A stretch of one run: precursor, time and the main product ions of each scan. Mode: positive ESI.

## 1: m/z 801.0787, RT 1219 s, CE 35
247.088,0.059
273.062,0.071
275.049,0.221
277.155,0.087
293.038,0.058
303.032,0.139
319.014,0.127
321.075,0.137
337.008,1.000
339.022,0.368
446.912,0.042
463.003,0.063
465.036,0.098
783.016,0.155

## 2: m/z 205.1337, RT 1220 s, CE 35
188.100,1.000
189.131,0.106

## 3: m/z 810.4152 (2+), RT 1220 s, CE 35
666.049,0.222
679.875,0.560
680.526,0.425
722.354,0.135
723.183,0.118
736.341,1.000
737.064,0.856
788.021,0.245
793.605,0.124
801.829,0.228
1065.440,0.109
1164.430,0.275
1165.417,0.180
1221.475,0.133

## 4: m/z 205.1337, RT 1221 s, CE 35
188.158,1.000
189.117,0.108

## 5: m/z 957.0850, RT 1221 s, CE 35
275.038,0.106
303.104,0.169
319.045,0.083
337.051,0.435
431.137,0.120
449.070,0.320
459.083,0.551
476.973,1.000
494.892,0.137
585.056,0.074
602.954,0.252
621.127,0.101
920.854,0.073
938.920,0.234

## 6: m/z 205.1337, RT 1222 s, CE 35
188.119,1.000
189.127,0.089

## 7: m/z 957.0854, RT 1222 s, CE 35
275.158,0.101
303.133,0.103
319.048,0.074
337.027,0.464
431.051,0.112
449.027,0.253
459.043,0.460
460.017,0.088
477.008,1.000
478.030,0.124
494.950,0.127
602.971,0.237
621.061,0.128
938.893,0.385

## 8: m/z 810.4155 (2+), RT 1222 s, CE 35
665.999,0.129
679.756,0.304
680.513,0.292
722.287,0.061
723.100,0.089
736.584,1.000
737.518,0.230
787.780,0.104
788.583,0.086
801.817,0.187
1065.390,0.084
1164.447,0.181
1165.461,0.134
1221.463,0.073

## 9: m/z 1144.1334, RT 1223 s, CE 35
938.785,0.031
956.888,1.000

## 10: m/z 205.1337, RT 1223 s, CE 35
188.115,1.000
189.135,0.106

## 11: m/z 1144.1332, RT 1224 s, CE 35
938.906,0.042
956.930,1.000
957.974,0.094

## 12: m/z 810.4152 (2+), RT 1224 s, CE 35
666.069,0.216
679.812,0.497
680.506,0.415
722.606,0.197
736.348,1.000
737.013,0.720
788.287,0.273
793.537,0.118
801.482,0.098
802.095,0.575
1065.375,0.162
1164.406,0.341
1165.558,0.199
1221.461,0.158

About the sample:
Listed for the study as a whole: Jatropha curcas, blank sample
MS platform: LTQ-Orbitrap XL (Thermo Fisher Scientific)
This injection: dev stage: stage 4; organism: Jatropha curcas; isolate: KDRI2022_SE15_JC0004; tissue: fruit
Data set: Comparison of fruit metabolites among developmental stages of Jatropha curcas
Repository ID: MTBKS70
